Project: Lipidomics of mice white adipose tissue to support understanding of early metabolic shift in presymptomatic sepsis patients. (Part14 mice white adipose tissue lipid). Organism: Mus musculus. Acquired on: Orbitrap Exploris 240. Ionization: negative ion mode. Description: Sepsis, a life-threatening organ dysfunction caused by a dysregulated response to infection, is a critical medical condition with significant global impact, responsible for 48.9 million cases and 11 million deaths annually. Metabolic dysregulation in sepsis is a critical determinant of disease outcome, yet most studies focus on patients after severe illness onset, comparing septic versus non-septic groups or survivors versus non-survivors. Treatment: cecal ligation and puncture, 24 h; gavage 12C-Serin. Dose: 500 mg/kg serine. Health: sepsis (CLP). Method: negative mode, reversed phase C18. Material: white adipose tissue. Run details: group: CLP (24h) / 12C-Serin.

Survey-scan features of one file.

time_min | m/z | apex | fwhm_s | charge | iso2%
13.50 | 1155.187 | 5.2e5 | 5 | - | -
13.50 | 692.339 | 2.4e5 | 3 | - | -
13.51 | 1153.188 | 9.9e5 | 5 | - | -
13.51 | 895.154 | 8.0e5 | 4 | 1 | -
13.51 | 1206.100 | 7.2e5 | 3 | 1 | 43
13.51 | 1204.098 | 5.2e5 | 3 | 1 | -
13.51 | 1215.132 | 5.0e5 | 3 | 1 | 66
13.51 | 1024.176 | 4.6e5 | 4 | - | -
13.51 | 972.190 | 4.1e5 | 3 | - | -
13.51 | 1214.134 | 4.1e5 | 4 | - | -
13.51 | 1114.126 | 4.1e5 | 5 | 1 | 101
13.51 | 1056.092 | 3.4e5 | 3 | 1 | 76
13.51 | 1055.092 | 2.5e5 | 7 | - | -
13.51 | 1187.175 | 1.9e5 | 3 | - | -
13.51 | 1053.158 | 1.5e5 | 5 | - | -
13.51 | 439.889 | 1.4e5 | 8 | - | -
13.51 | 395.908 | 1.3e5 | 5 | - | -
13.52 | 1037.195 | 6.9e5 | 3 | 1 | 52
13.52 | 1125.174 | 2.6e5 | 4 | 1 | -
13.52 | 1098.096 | 2.0e5 | 3 | 1 | -
13.52 | 371.901 | 1.9e5 | 20 | - | -
13.52 | 1174.193 | 1.4e5 | 3 | - | -
13.52 | 1012.137 | 1.2e5 | 9 | - | -
13.55 | 1312.071 | 3.1e5 | 16 | 1 | -
13.55 | 205.840 | 2.6e5 | 18 | - | -
13.55 | 248.960 | 2.6e5 | 21 | - | -
13.55 | 1303.043 | 1.7e5 | 9 | - | -
13.55 | 1381.219 | 1.2e5 | 9 | - | -
13.56 | 743.138 | 1.1e6 | 3 | - | -
13.56 | 1030.094 | 7.9e5 | 3 | 1 | -
13.56 | 594.123 | 5.4e5 | 3 | - | -
13.56 | 595.121 | 4.4e5 | 3 | - | -
13.56 | 833.189 | 3.3e5 | 3 | - | -
13.56 | 1051.152 | 3.3e5 | 3 | 1 | -
13.56 | 746.137 | 3.3e5 | 3 | 1 | -
13.56 | 834.188 | 3.1e5 | 3 | - | -
13.56 | 835.187 | 2.8e5 | 3 | - | -
13.56 | 964.210 | 2.5e5 | 3 | - | -
13.56 | 1266.229 | 2.3e5 | 7 | 1 | 98
13.56 | 362.940 | 1.1e5 | 3 | - | -
13.57 | 593.122 | 8.4e5 | 4 | - | -
13.57 | 819.175 | 4.0e5 | 3 | - | -
13.57 | 1278.103 | 3.4e5 | 3 | - | -
13.58 | 1109.120 | 8.7e5 | 3 | - | -
13.58 | 1108.116 | 7.1e5 | 3 | - | -
13.58 | 950.164 | 2.2e5 | 2 | - | -
13.58 | 1214.157 | 2.0e5 | 3 | - | -
13.58 | 384.935 | 1.7e5 | 7 | - | -
13.59 | 728.559 | 6.8e5 | 7 | 1 | -
13.59 | 923.149 | 2.1e5 | 3 | - | -
13.60 | 921.149 | 3.8e5 | 3 | - | -
13.60 | 1156.187 | 3.0e5 | 3 | - | -
13.61 | 1268.166 | 6.3e5 | 6 | - | -
13.61 | 1071.168 | 4.3e5 | 7 | 1 | 85
13.61 | 288.937 | 2.9e5 | 5 | - | -
13.62 | 877.214 | 7.7e5 | 3 | 1 | 74
13.62 | 1223.183 | 4.2e5 | 3 | - | -
13.62 | 1313.162 | 4.0e5 | 3 | - | -
13.62 | 1287.276 | 3.1e5 | 4 | - | -
13.62 | 935.110 | 3.1e5 | 7 | - | -
13.62 | 1327.195 | 2.5e5 | 22 | - | -
13.62 | 1009.130 | 2.2e5 | 10 | - | -
13.63 | 1174.464 | 8.6e5 | 3 | - | -
13.63 | 778.575 | 7.4e5 | 4 | 1 | -
13.63 | 1288.276 | 4.9e5 | 4 | - | -
13.63 | 201.071 | 4.6e5 | 5 | - | -
13.63 | 936.111 | 4.0e5 | 7 | - | -
13.63 | 227.495 | 3.4e5 | 6 | - | -
13.63 | 1315.160 | 2.7e5 | 5 | - | -
13.63 | 1133.134 | 2.4e5 | 5 | - | -
13.64 | 203.074 | 5.9e5 | 5 | - | -
13.64 | 993.649 | 5.9e5 | 4 | - | -
13.64 | 1221.182 | 3.5e5 | 5 | - | -
13.64 | 987.632 | 3.2e5 | 4 | - | -
13.64 | 1219.178 | 2.4e5 | 3 | - | -
13.64 | 1301.166 | 2.3e5 | 5 | - | -
13.66 | 593.122 | 8.6e5 | 5 | - | -
13.66 | 861.182 | 5.1e5 | 3 | - | -
13.66 | 862.186 | 4.5e5 | 3 | 1 | -
13.66 | 847.646 | 3.4e5 | 5 | - | -
13.66 | 1055.619 | 2.7e5 | 4 | - | -
13.66 | 915.630 | 2.5e5 | 5 | - | -
13.67 | 905.228 | 6.5e5 | 6 | - | -
13.67 | 1097.200 | 5.5e5 | 7 | - | -
13.67 | 908.226 | 3.8e5 | 3 | - | -
13.68 | 1152.190 | 8.5e5 | 4 | - | -
13.68 | 1099.195 | 7.8e5 | 7 | 1 | 55
13.68 | 1154.187 | 7.7e5 | 10 | 1 | 53
13.68 | 1098.202 | 7.0e5 | 7 | - | -
13.68 | 1151.189 | 6.4e5 | 5 | - | -
13.68 | 967.633 | 4.0e5 | 5 | 1 | -
13.68 | 941.205 | 3.8e5 | 5 | - | -
13.68 | 821.631 | 3.3e5 | 4 | 1 | -
13.68 | 491.359 | 2.8e5 | 14 | - | -
13.68 | 1035.620 | 1.8e5 | 3 | - | -
13.68 | 1063.247 | 1.7e5 | 2 | - | -
13.68 | 976.582 | 1.3e5 | 4 | - | -
13.68 | 962.620 | 1.3e5 | 3 | - | -
13.69 | 1260.138 | 2.2e5 | 4 | - | -
13.69 | 1214.144 | 2.2e5 | 4 | - | -
13.69 | 937.111 | 1.7e5 | 3 | - | -
13.69 | 1029.603 | 1.5e5 | 3 | - | -
13.69 | 1240.166 | 1.3e5 | 5 | - | -
13.70 | 1159.238 | 9.3e5 | 3 | 1 | -
13.70 | 730.338 | 4.0e5 | 3 | - | -
13.70 | 1227.225 | 3.8e5 | 3 | 1 | -
13.70 | 657.512 | 3.3e5 | 4 | 1 | -
13.70 | 729.474 | 2.4e5 | 3 | - | -
13.70 | 740.368 | 2.0e5 | 3 | - | -
13.70 | 256.955 | 1.5e5 | 14 | - | -
13.70 | 1415.157 | 1.4e5 | 8 | - | -
13.70 | 1287.181 | 1.1e5 | 7 | - | -
13.71 | 1163.209 | 6.1e5 | 4 | - | -
13.71 | 728.341 | 3.3e5 | 3 | - | -
13.71 | 738.370 | 3.1e5 | 3 | - | -
13.71 | 221.025 | 2.4e5 | 18 | - | -
13.71 | 732.336 | 1.4e5 | 3 | - | -
13.72 | 1278.099 | 9.9e5 | 7 | 1 | 83
13.72 | 1292.174 | 2.0e5 | 10 | - | -
13.72 | 870.667 | 2.0e5 | 4 | 1 | -
13.72 | 229.921 | 1.7e5 | 14 | - | -
13.72 | 1324.107 | 1.4e5 | 4 | 1 | 102
13.72 | 271.921 | 1.2e5 | 14 | - | -
13.73 | 1277.098 | 7.2e5 | 7 | - | -
13.73 | 754.575 | 1.8e5 | 3 | 1 | -
13.73 | 860.638 | 1.4e5 | 7 | - | -
13.74 | 844.651 | 4.4e5 | 4 | 1 | -
13.74 | 764.385 | 3.6e5 | 4 | 1 | 81
13.74 | 751.515 | 2.1e5 | 3 | - | -
13.74 | 1223.186 | 1.7e5 | 6 | - | -
13.74 | 440.889 | 1.7e5 | 16 | - | -
13.74 | 1103.183 | 1.7e5 | 7 | 1 | -
13.74 | 682.531 | 1.6e5 | 4 | - | -
13.74 | 371.066 | 1.5e5 | 10 | - | -
13.75 | 683.528 | 8.2e5 | 3 | 1 | -
13.75 | 756.354 | 5.9e5 | 4 | 1 | 37
13.75 | 754.356 | 5.2e5 | 4 | 1 | -
13.75 | 1205.062 | 3.4e5 | 3 | 1 | -
13.75 | 1010.130 | 2.6e5 | 7 | - | -
13.75 | 755.489 | 2.4e5 | 4 | 1 | -
13.75 | 215.868 | 2.0e5 | 14 | - | -
13.75 | 1295.110 | 1.9e5 | 6 | 1 | 109
13.75 | 1328.197 | 1.8e5 | 12 | 1 | -
13.75 | 210.950 | 1.6e5 | 15 | - | -
13.75 | 493.242 | 1.6e5 | 14 | - | -
13.75 | 1251.063 | 1.5e5 | 3 | 1 | 102
13.76 | 1266.235 | 4.2e5 | 12 | - | -
13.76 | 1076.117 | 3.8e5 | 3 | 1 | 61
13.76 | 1074.114 | 2.9e5 | 3 | 1 | -
13.76 | 1370.149 | 2.5e5 | 8 | 1 | 42
13.76 | 1084.148 | 2.5e5 | 4 | - | -
13.76 | 1065.222 | 2.2e5 | 4 | 1 | 77
13.76 | 1189.231 | 2.0e5 | 7 | 1 | -
13.76 | 299.002 | 1.6e5 | 14 | - | -
13.76 | 512.166 | 1.2e5 | 12 | - | -
13.78 | 1099.273 | 2.6e5 | 5 | - | -
13.78 | 1325.302 | 1.4e5 | 4 | - | -
13.78 | 362.941 | 1.2e5 | 15 | - | -
13.78 | 1323.308 | 1.2e5 | 5 | 1 | -
13.79 | 1151.188 | 5.1e5 | 5 | - | -
13.79 | 1042.124 | 3.3e5 | 5 | 1 | 42
13.79 | 1050.150 | 3.1e5 | 4 | 1 | 75
13.79 | 977.230 | 3.0e5 | 4 | 1 | 63
13.79 | 1181.201 | 2.1e5 | 3 | - | -
13.79 | 1085.220 | 2.0e5 | 4 | 1 | 72
13.79 | 715.573 | 2.0e5 | 3 | - | -
13.79 | 576.863 | 1.2e5 | 16 | - | -
13.79 | 1337.068 | 1.2e5 | 5 | 1 | -
13.80 | 1145.096 | 4.5e5 | 5 | 1 | -
13.80 | 521.083 | 4.4e5 | 4 | 1 | 34
13.80 | 1193.098 | 3.3e5 | 3 | 1 | -
13.80 | 861.183 | 3.1e5 | 4 | 1 | 77
13.80 | 1040.124 | 2.8e5 | 5 | 1 | -
13.80 | 1427.120 | 2.7e5 | 4 | 1 | -
13.80 | 708.546 | 2.5e5 | 4 | - | -
13.80 | 781.504 | 2.3e5 | 4 | - | -
13.80 | 1191.097 | 2.1e5 | 3 | 1 | -
13.80 | 964.211 | 1.9e5 | 4 | - | -
13.80 | 372.901 | 1.4e5 | 35 | - | -
13.80 | 439.888 | 1.4e5 | 15 | - | -
13.80 | 1056.045 | 1.2e5 | 8 | - | -
13.81 | 950.164 | 6.8e5 | 5 | - | -
13.81 | 709.543 | 6.1e5 | 4 | 1 | -
13.81 | 1265.137 | 3.7e5 | 3 | 1 | -
13.81 | 1263.141 | 3.0e5 | 9 | - | -
13.81 | 1156.189 | 2.7e5 | 5 | - | -
13.81 | 239.949 | 2.0e5 | 14 | - | -
13.81 | 371.901 | 1.9e5 | 16 | - | -
13.81 | 1026.253 | 1.5e5 | 7 | 1 | 62
13.82 | 780.372 | 6.9e5 | 5 | 1 | 86
13.82 | 949.163 | 6.8e5 | 5 | - | -
13.82 | 951.162 | 6.7e5 | 5 | 1 | 40
13.82 | 1040.214 | 5.6e5 | 5 | 1 | 54
13.82 | 1039.215 | 5.2e5 | 5 | - | -
13.82 | 790.401 | 4.4e5 | 5 | 1 | 64
13.82 | 784.367 | 2.8e5 | 3 | 1 | -
13.82 | 877.126 | 2.4e5 | 3 | 1 | 63
13.82 | 1077.187 | 1.9e5 | 5 | 1 | -
13.82 | 263.889 | 1.9e5 | 8 | - | -
13.82 | 1205.281 | 1.7e5 | 3 | - | -
13.82 | 205.988 | 1.5e5 | 15 | - | -
13.83 | 1324.107 | 2.7e5 | 3 | 1 | 71
13.83 | 221.842 | 2.2e5 | 14 | - | -
13.83 | 225.897 | 2.1e5 | 14 | - | -
13.83 | 1323.105 | 1.9e5 | 5 | - | -
13.83 | 1075.187 | 1.5e5 | 4 | 1 | -
13.83 | 217.866 | 1.4e5 | 14 | - | -
13.83 | 231.917 | 1.2e5 | 14 | - | -
13.84 | 207.837 | 2.3e5 | 13 | - | -
13.84 | 1257.148 | 1.5e5 | 3 | - | -
13.84 | 1174.109 | 1.4e5 | 4 | 1 | 92
13.84 | 616.224 | 1.3e5 | 13 | - | -
13.85 | 1101.256 | 3.2e5 | 4 | 1 | 85
13.85 | 205.840 | 2.2e5 | 12 | - | -
13.85 | 1329.037 | 1.9e5 | 3 | 1 | 86
13.85 | 772.585 | 1.5e5 | 4 | - | -
13.85 | 664.589 | 1.4e5 | 3 | - | -
13.86 | 1169.237 | 1.0e6 | 4 | 1 | 101
13.86 | 1093.220 | 1.0e6 | 3 | 1 | 51
13.86 | 1091.222 | 8.4e5 | 3 | 1 | -
13.86 | 1390.003 | 6.7e5 | 4 | 1 | 88
13.86 | 638.573 | 5.9e5 | 3 | 1 | -
13.86 | 1173.224 | 3.8e5 | 3 | - | -
13.86 | 1400.031 | 3.7e5 | 4 | 1 | 62
13.86 | 1388.004 | 3.7e5 | 4 | 1 | -
13.86 | 1398.033 | 2.6e5 | 5 | 1 | -
13.86 | 461.116 | 2.6e5 | 4 | 1 | 23
13.86 | 1144.133 | 2.5e5 | 3 | - | -
13.86 | 1380.108 | 2.4e5 | 4 | 1 | 90
13.86 | 567.088 | 2.2e5 | 8 | 1 | -
13.86 | 803.105 | 2.0e5 | 4 | - | -
13.86 | 1379.108 | 1.6e5 | 5 | - | -
13.86 | 502.137 | 1.6e5 | 14 | - | -
13.86 | 628.544 | 1.5e5 | 3 | - | -
13.86 | 1114.227 | 1.5e5 | 3 | - | -
13.86 | 1379.978 | 1.3e5 | 3 | 1 | 94
13.86 | 655.563 | 1.2e5 | 3 | - | -
13.86 | 238.932 | 1.2e5 | 13 | - | -
13.86 | 1174.213 | 1.2e5 | 12 | - | -
13.86 | 1328.032 | 1.1e5 | 4 | - | -
13.87 | 875.145 | 1.1e6 | 3 | 1 | 74
13.87 | 854.671 | 2.1e5 | 3 | 1 | -
13.87 | 860.692 | 1.7e5 | 5 | - | -
13.87 | 259.934 | 1.2e5 | 14 | - | -
13.88 | 1247.219 | 2.7e5 | 4 | 1 | -
13.88 | 622.578 | 1.3e5 | 3 | - | -
13.90 | 828.656 | 2.4e5 | 3 | 1 | -
13.90 | 261.892 | 2.3e5 | 14 | - | -
13.90 | 1380.220 | 1.5e5 | 11 | 1 | 91
13.91 | 219.845 | 3.1e5 | 14 | - | -
13.91 | 1303.209 | 1.4e5 | 11 | - | -
13.91 | 833.674 | 1.2e5 | 3 | - | -
13.92 | 680.575 | 5.8e5 | 4 | 1 | 35
13.92 | 1216.131 | 1.5e5 | 7 | - | -
13.94 | 1361.290 | 3.2e5 | 5 | 1 | -
13.94 | 1387.169 | 2.9e5 | 5 | 1 | 91
13.94 | 446.905 | 2.7e5 | 17 | - | -
13.94 | 227.493 | 2.3e5 | 5 | - | -
13.94 | 508.876 | 2.1e5 | 18 | - | -
13.94 | 654.559 | 2.0e5 | 5 | - | -
13.94 | 1360.296 | 1.8e5 | 4 | - | -
13.94 | 368.889 | 1.4e5 | 9 | - | -
13.95 | 1273.306 | 9.8e5 | 3 | 1 | 99
13.95 | 951.234 | 8.7e5 | 3 | - | -
13.95 | 952.234 | 8.5e5 | 3 | 1 | 49
13.95 | 1039.233 | 6.4e5 | 3 | 1 | -
13.95 | 203.074 | 5.7e5 | 4 | - | -
13.95 | 1038.235 | 4.6e5 | 5 | - | -
13.95 | 1368.149 | 4.5e5 | 16 | - | -
13.95 | 299.044 | 4.1e5 | 3 | - | -
13.95 | 1013.199 | 4.1e5 | 5 | 1 | -
13.95 | 1366.141 | 4.0e5 | 5 | 1 | -
13.95 | 1012.201 | 3.7e5 | 5 | - | -
13.95 | 1037.234 | 3.6e5 | 4 | - | -
13.95 | 1011.199 | 3.4e5 | 6 | - | -
13.95 | 201.071 | 2.7e5 | 5 | - | -
13.95 | 1262.285 | 2.6e5 | 4 | - | -
13.95 | 300.902 | 1.9e5 | 5 | - | -
13.95 | 871.690 | 1.8e5 | 4 | - | -
13.96 | 1346.227 | 1.1e6 | 5 | 1 | -
13.96 | 521.083 | 9.1e5 | 3 | - | -
13.96 | 298.046 | 6.8e5 | 3 | - | -
13.96 | 1026.251 | 5.2e5 | 4 | 1 | 53
13.96 | 1102.257 | 5.1e5 | 5 | 1 | -
13.96 | 790.145 | 4.0e5 | 5 | - | -
13.96 | 1364.141 | 3.6e5 | 5 | - | -
13.96 | 1282.096 | 3.1e5 | 10 | - | -
13.96 | 935.110 | 2.7e5 | 4 | - | -
13.96 | 1267.139 | 2.5e5 | 5 | - | -
13.96 | 1099.270 | 2.2e5 | 5 | - | -
13.96 | 1399.218 | 1.9e5 | 7 | - | -
13.96 | 877.214 | 1.8e5 | 4 | - | -
13.97 | 913.661 | 8.1e5 | 5 | 1 | 16
13.97 | 1152.189 | 4.9e5 | 9 | - | -
13.97 | 1101.261 | 4.6e5 | 4 | - | -
13.97 | 1351.167 | 3.0e5 | 5 | 1 | -
13.97 | 1325.188 | 2.3e5 | 6 | - | -
13.98 | 1268.222 | 4.2e5 | 13 | 1 | 32
13.98 | 1154.185 | 3.7e5 | 7 | - | -
13.98 | 981.650 | 2.9e5 | 4 | - | -
13.98 | 491.359 | 1.5e5 | 5 | - | -
13.99 | 1265.224 | 4.7e5 | 9 | - | -
13.99 | 1213.222 | 3.5e5 | 3 | 1 | 51
13.99 | 1180.181 | 3.2e5 | 9 | - | -
13.99 | 1112.308 | 2.4e5 | 3 | - | -
13.99 | 1111.306 | 2.0e5 | 3 | - | -
13.99 | 1302.221 | 2.0e5 | 2 | - | -
13.99 | 671.100 | 1.6e5 | 3 | - | -
14.00 | 1203.180 | 9.7e5 | 5 | - | -
14.00 | 1192.163 | 9.4e5 | 3 | 1 | -
14.00 | 1183.268 | 8.7e5 | 3 | 1 | 107
14.00 | 1202.192 | 7.2e5 | 3 | - | -
14.00 | 1369.150 | 3.4e5 | 38 | - | -
14.00 | 1212.224 | 2.6e5 | 3 | - | -
14.00 | 1188.127 | 2.2e5 | 3 | - | -
14.00 | 1218.234 | 1.2e5 | 4 | - | -
14.02 | 1184.133 | 6.0e5 | 3 | 1 | 70
14.02 | 1251.214 | 4.1e5 | 5 | - | -
14.02 | 1182.128 | 3.3e5 | 3 | 1 | -
14.02 | 1381.218 | 1.7e5 | 11 | - | -
14.03 | 757.582 | 1.1e5 | 3 | - | -
14.04 | 858.668 | 2.4e5 | 4 | 1 | -
14.05 | 507.121 | 5.6e5 | 4 | 1 | 27
14.05 | 1330.036 | 4.8e5 | 4 | 1 | 79
14.05 | 1234.262 | 3.4e5 | 3 | 1 | 79
14.05 | 1328.038 | 2.4e5 | 5 | 1 | -
14.05 | 1340.069 | 2.3e5 | 4 | 1 | 65
14.05 | 1233.263 | 2.2e5 | 4 | - | -
14.05 | 995.078 | 1.6e5 | 6 | - | -
14.05 | 1321.141 | 1.6e5 | 4 | 1 | -
14.05 | 1338.068 | 1.3e5 | 5 | 1 | -
14.06 | 1154.162 | 1.1e6 | 4 | 1 | 94
14.06 | 1144.133 | 8.5e5 | 5 | 1 | -
14.06 | 1125.208 | 3.6e5 | 4 | 1 | 95
14.06 | 996.077 | 1.8e5 | 7 | 1 | -
14.06 | 1304.214 | 1.5e5 | 13 | - | -
14.06 | 1320.007 | 1.3e5 | 5 | 1 | 86
14.06 | 1163.161 | 1.2e5 | 6 | - | -
14.07 | 1120.243 | 5.8e5 | 3 | 1 | 53
14.07 | 1114.227 | 1.7e5 | 5 | - | -
14.07 | 229.921 | 1.6e5 | 13 | - | -
14.07 | 1182.110 | 1.4e5 | 3 | - | -
14.07 | 231.917 | 1.2e5 | 12 | - | -
14.07 | 341.049 | 1.1e5 | 11 | - | -
14.08 | 789.144 | 5.3e5 | 5 | 1 | 68
14.08 | 1205.261 | 4.4e5 | 3 | 1 | -
14.08 | 637.589 | 3.1e5 | 5 | 1 | -
14.08 | 207.837 | 2.3e5 | 11 | - | -
14.08 | 303.939 | 1.3e5 | 11 | - | -
14.09 | 627.559 | 1.2e5 | 4 | - | -
14.12 | 720.371 | 1.4e5 | 3 | - | -
14.13 | 1270.071 | 3.3e5 | 5 | 1 | 70
14.13 | 1268.073 | 2.0e5 | 5 | 1 | -
14.13 | 217.866 | 1.2e5 | 8 | - | -
14.13 | 936.111 | 1.2e5 | 6 | - | -
14.14 | 1206.100 | 4.1e5 | 5 | 1 | 59
14.14 | 1214.128 | 3.6e5 | 5 | 1 | 102
14.14 | 1186.179 | 2.3e5 | 4 | 1 | 56
14.14 | 502.138 | 1.4e5 | 11 | - | -
14.14 | 439.888 | 1.2e5 | 12 | - | -
14.15 | 1150.138 | 7.4e5 | 4 | 1 | 46
14.15 | 1153.192 | 6.2e5 | 5 | 1 | 65
14.15 | 1229.204 | 6.0e5 | 5 | 1 | -
14.15 | 1148.141 | 4.8e5 | 4 | 1 | -
14.15 | 1152.195 | 4.3e5 | 5 | - | -
14.15 | 1099.198 | 3.7e5 | 10 | - | -
14.15 | 1151.192 | 3.7e5 | 6 | - | -
14.15 | 1204.099 | 3.3e5 | 5 | 1 | -
14.15 | 1140.108 | 2.7e5 | 3 | 1 | 89
14.15 | 1139.240 | 2.4e5 | 3 | 1 | 76
14.15 | 1180.206 | 2.3e5 | 3 | 1 | -
14.15 | 1185.181 | 1.7e5 | 5 | - | -
14.16 | 1372.171 | 1.8e5 | 32 | 1 | -
14.16 | 1422.179 | 1.8e5 | 5 | - | -
14.16 | 1138.109 | 1.6e5 | 3 | 1 | -
14.16 | 263.889 | 1.4e5 | 11 | - | -
14.16 | 1344.164 | 1.3e5 | 5 | - | -
14.17 | 1087.128 | 1.1e6 | 5 | 1 | -
14.17 | 205.840 | 2.6e5 | 11 | - | -
14.17 | 219.845 | 2.5e5 | 12 | - | -
14.17 | 1090.125 | 2.1e5 | 4 | 1 | -
14.17 | 1162.165 | 2.1e5 | 5 | - | -
14.17 | 215.868 | 1.8e5 | 12 | - | -
14.17 | 221.843 | 1.7e5 | 11 | - | -
14.17 | 1421.176 | 1.2e5 | 6 | - | -
14.18 | 1243.238 | 3.8e5 | 3 | 1 | 56
14.18 | 1319.257 | 2.7e5 | 3 | 1 | -
14.18 | 1241.235 | 2.4e5 | 3 | 1 | -
14.18 | 261.892 | 2.1e5 | 11 | - | -
14.18 | 1424.181 | 1.5e5 | 6 | 1 | 107
14.18 | 1361.208 | 1.3e5 | 4 | 1 | -
14.18 | 1260.172 | 1.2e5 | 7 | - | -
14.18 | 1384.109 | 1.2e5 | 5 | - | -
14.18 | 239.949 | 1.2e5 | 13 | - | -
14.18 | 1285.196 | 1.1e5 | 5 | 1 | 75
14.18 | 1346.158 | 1.1e5 | 5 | - | -
14.19 | 1179.176 | 2.3e5 | 10 | - | -
14.20 | 1266.230 | 5.2e5 | 8 | 1 | -
14.20 | 1146.095 | 2.7e5 | 5 | 1 | 49
14.20 | 521.083 | 2.5e5 | 8 | 1 | -
